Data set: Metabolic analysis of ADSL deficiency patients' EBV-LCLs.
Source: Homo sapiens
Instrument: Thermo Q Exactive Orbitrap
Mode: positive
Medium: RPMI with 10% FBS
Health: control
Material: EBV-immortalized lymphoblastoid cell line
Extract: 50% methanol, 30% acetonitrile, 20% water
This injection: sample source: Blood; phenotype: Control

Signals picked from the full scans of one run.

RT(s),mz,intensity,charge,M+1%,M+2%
719,142.026,3.3e6,1,2,-
720,147.076,3.1e6,1,4,-
726,428.037,1.0e7,1,11,3
728,136.062,4.3e6,1,5,-
730,104.107,8.6e6,-,-,-
735,171.113,6.3e6,-,-,-
735,83.060,4.1e6,-,-,-
738,447.068,1.2e6,1,13,-
745,104.107,2.2e8,1,0,-
746,105.110,1.2e7,1,2,-
746,171.113,6.8e6,-,-,-
746,131.118,3.5e6,1,8,-
746,146.980,3.0e6,-,-,-
746,166.098,2.5e6,-,-,-
746,114.091,1.6e6,-,-,-
749,143.082,1.7e6,-,-,-
750,422.036,1.5e6,1,10,-
750,405.009,1.3e6,1,11,-
751,584.089,2.6e6,1,17,5
751,617.948,1.5e6,-,-,-
754,618.073,1.2e6,-,-,-
768,242.642,1.7e6,2,21,-
772,171.113,6.7e6,-,-,-
778,171.113,6.7e6,-,-,-
780,710.078,6.3e6,-,-,-
782,709.934,6.6e6,1,3,-
782,710.221,4.9e6,-,-,-
782,709.791,4.7e6,1,9,-
782,621.444,2.6e6,-,-,-
782,709.648,1.8e6,-,-,-
783,124.087,4.2e6,-,-,-
783,828.089,2.9e6,3,88,-
784,171.113,7.6e6,-,-,-
784,508.003,6.1e6,1,13,3
784,213.098,5.4e6,-,-,-
784,194.085,4.8e6,-,-,-
784,214.091,3.3e6,1,7,-
784,827.922,2.4e6,3,139,-
784,621.193,2.0e6,-,-,-
784,710.507,1.8e6,-,-,-
785,710.364,2.8e6,-,-,-
785,621.319,2.7e6,-,-,-
789,621.569,2.0e6,-,-,-
789,621.694,1.2e6,-,-,-
794,166.098,1.9e6,-,-,-
798,171.113,7.2e6,-,-,-
807,146.980,2.3e6,-,-,-
808,104.071,5.8e6,-,-,-
808,166.098,2.0e6,-,-,-
812,124.087,4.3e6,-,-,-
817,203.150,4.2e6,1,8,-
817,164.128,1.9e6,-,-,-
832,234.077,5.3e6,1,8,-
832,160.076,1.8e6,1,11,-
843,185.129,1.4e6,2,19,-
844,369.250,1.3e6,1,21,-
846,189.160,2.0e6,1,10,-
853,171.113,6.3e6,-,-,-
858,171.113,6.4e6,-,-,-
863,136.062,4.7e6,1,5,-
863,104.107,3.0e6,-,-,-
867,171.113,6.8e6,-,-,-
867,133.097,2.3e6,1,5,-
867,116.071,2.2e6,1,6,-
876,171.113,6.6e6,-,-,-
876,188.176,1.7e6,1,11,-
877,161.128,7.2e6,1,7,-
877,144.102,1.6e6,1,9,-
898,171.113,6.2e6,-,-,-
900,246.181,2.3e6,1,13,-
903,157.170,1.3e6,-,-,-
923,147.113,1.7e6,1,6,-
942,139.018,2.4e6,-,-,-
943,124.087,3.1e6,-,-,-
943,146.980,2.4e6,-,-,-
947,175.119,1.0e8,1,7,-
947,124.087,3.2e6,-,-,-
947,104.071,3.1e6,-,-,-
947,176.116,1.4e6,1,6,-
948,386.207,1.9e6,1,14,5
965,144.982,5.0e6,-,-,-
973,166.098,1.4e6,-,-,-
980,101.071,4.3e6,-,-,-
980,104.071,3.4e6,-,-,-
980,139.018,2.5e6,-,-,-
987,218.186,1.3e6,1,13,-
1003,171.113,5.9e6,-,-,-
1021,171.113,5.9e6,-,-,-
1021,139.018,2.3e6,-,-,-
1040,139.018,2.2e6,-,-,-
1048,139.018,2.3e6,-,-,-
1057,139.018,2.4e6,-,-,-
1062,139.018,2.4e6,-,-,-
1083,128.948,1.4e6,-,-,-
1084,168.946,3.6e7,1,1,-
1086,274.910,1.9e7,1,2,1
1086,318.900,1.2e7,1,3,2
1086,380.900,6.3e6,1,5,3
1086,340.882,5.9e6,1,4,2
1086,402.882,4.8e6,1,5,2
1086,526.883,4.3e6,1,7,5
1086,212.936,3.1e6,1,3,-
1086,548.865,2.8e6,1,7,4
1086,380.875,2.8e6,1,4,3
1086,486.865,2.6e6,1,7,4
1086,424.864,2.3e6,1,6,-
1086,446.846,1.9e6,1,7,-
1086,105.042,1.9e6,1,6,-
1086,610.865,1.6e6,1,10,-
1086,570.847,1.6e6,1,7,-
1086,716.829,1.4e6,1,11,-
1087,128.953,1.8e8,1,1,1
1087,234.918,3.5e7,1,2,1
1087,296.918,1.2e7,1,4,2
1087,252.928,5.9e6,1,3,-
1087,208.939,4.4e6,-,-,-
1087,464.883,3.4e6,1,6,4
1087,106.972,2.4e6,-,-,-
1087,358.918,2.2e6,1,5,-
1087,632.847,1.8e6,1,12,7
1087,309.203,1.3e6,1,19,-
1089,105.042,1.8e6,1,6,-
1093,334.874,1.6e6,-,-,-
1095,250.892,4.7e6,1,3,6
1095,290.884,2.4e6,-,-,-
1095,312.892,1.4e6,-,-,-
1096,184.920,6.1e6,-,-,-
1097,144.927,3.0e7,1,1,7
1097,94.930,1.7e6,-,-,-
1097,162.899,1.6e6,-,-,-
1098,266.866,2.3e6,1,2,13
1100,78.956,3.7e6,-,-,-
1101,200.894,3.3e6,-,-,-
1102,160.901,1.8e7,1,1,14
1102,282.839,1.5e6,-,-,-
1105,216.868,1.8e6,-,-,-
1106,176.875,1.0e7,1,1,20
1106,94.930,5.6e6,-,-,-
1108,250.051,5.0e6,1,7,8
1116,171.113,4.6e6,-,-,-
1128,128.954,3.2e6,-,-,-
1134,171.113,5.2e6,-,-,-
1142,171.113,5.7e6,-,-,-
1142,139.018,2.7e6,-,-,-
1143,146.980,1.5e6,-,-,-
1148,171.113,5.4e6,-,-,-
1167,171.113,5.5e6,-,-,-
1175,171.113,5.6e6,-,-,-
1186,146.980,1.4e6,-,-,-
1205,171.113,6.2e6,-,-,-
1205,139.018,2.7e6,-,-,-
1226,171.113,5.6e6,-,-,-
1226,139.018,2.5e6,-,-,-
1230,234.077,6.8e6,1,7,4
1236,171.113,5.6e6,-,-,-
1244,171.113,5.6e6,-,-,-
1244,139.018,2.6e6,-,-,-
1251,304.248,6.0e6,1,17,-
1251,171.113,5.7e6,-,-,-
1251,139.018,2.4e6,-,-,-
1251,287.222,1.8e6,1,19,-
1274,276.196,1.3e6,1,19,-
1276,144.982,6.7e6,-,-,-
1276,171.113,6.2e6,-,-,-
1287,171.113,5.8e6,-,-,-
1305,166.098,1.8e6,-,-,-
1311,171.113,5.6e6,-,-,-
1333,171.113,5.6e6,-,-,-
1346,143.082,2.1e6,-,-,-
1352,144.982,9.6e6,-,-,-
1352,171.113,6.4e6,-,-,-
1352,166.098,3.1e6,-,-,-
1363,171.113,5.9e6,-,-,-
1371,143.082,2.3e6,-,-,-
1372,171.113,5.8e6,-,-,-
1380,143.082,2.5e6,-,-,-
1383,166.098,3.1e6,-,-,-
1393,171.113,6.0e6,-,-,-
1393,166.098,3.3e6,-,-,-
1394,143.082,2.5e6,-,-,-
1402,171.113,5.6e6,-,-,-
1402,166.098,3.3e6,-,-,-
1412,171.113,5.6e6,-,-,-
1412,166.098,3.5e6,-,-,-
1412,143.082,2.7e6,-,-,-
1425,228.269,1.7e6,1,18,-
1427,101.071,5.9e6,-,-,-
1428,171.113,6.2e6,-,-,-
1428,166.097,4.0e6,-,-,-
1428,304.300,2.1e6,1,24,-
1437,101.071,6.8e6,-,-,-
1437,143.082,3.1e6,-,-,-
1437,125.071,1.8e6,-,-,-
1458,171.113,6.0e6,-,-,-
1468,101.071,7.3e6,-,-,-
1492,125.071,2.1e6,-,-,-
